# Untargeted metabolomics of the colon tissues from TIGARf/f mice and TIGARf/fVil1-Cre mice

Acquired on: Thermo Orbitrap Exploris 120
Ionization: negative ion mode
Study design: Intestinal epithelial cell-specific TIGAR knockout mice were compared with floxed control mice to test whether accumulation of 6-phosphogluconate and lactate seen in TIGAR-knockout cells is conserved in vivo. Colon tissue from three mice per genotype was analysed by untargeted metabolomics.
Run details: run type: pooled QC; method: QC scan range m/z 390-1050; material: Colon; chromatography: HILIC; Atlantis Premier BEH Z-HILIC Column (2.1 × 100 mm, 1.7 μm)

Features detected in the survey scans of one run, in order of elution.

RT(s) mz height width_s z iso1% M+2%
34 530.324 2.0e4 4 - - -
34 729.167 2.0e4 5 - - -
34 801.240 1.9e4 4 - - -
34 665.343 1.9e4 3 - - -
34 804.213 3.0e4 4 - - -
34 734.325 2.8e4 4 - - -
34 807.189 2.4e4 6 - - -
34 523.976 1.6e4 37 - - -
34 626.881 1.2e4 8 - - -
35 413.961 2.1e4 8 - - -
35 501.913 2.0e4 4 - - -
35 410.987 2.0e4 10 - - -
35 583.916 1.6e4 13 - - -
35 644.850 1.5e4 13 - - -
35 599.891 1.3e4 4 - - -
35 665.920 1.2e4 3 - - -
36 690.817 1.5e4 5 - - -
36 525.872 1.3e4 4 - - -
36 477.952 1.3e4 4 - - -
36 456.883 1.6e4 4 - - -
36 498.939 1.4e4 5 - - -
36 419.910 1.4e4 13 - - -
36 560.809 1.4e4 4 - - -
36 580.942 1.3e4 3 - - -
37 605.840 1.5e4 4 - - -
37 842.759 1.4e4 3 - - -
37 562.846 1.2e4 6 - - -
37 653.856 1.1e4 4 - - -
37 587.827 3.0e4 49 - - -
37 645.786 2.2e4 4 - - -
37 799.767 1.4e4 3 - - -
37 693.792 1.2e4 4 - - -
37 592.840 1.1e4 4 - - -
38 714.790 2.8e4 48 - - -
38 589.866 1.7e4 49 - - -
38 826.787 1.6e4 3 - - -
38 732.801 1.3e4 2 - - -
38 626.837 1.2e4 3 - - -
38 858.734 1.2e4 2 - - -
38 650.798 1.2e4 5 - - -
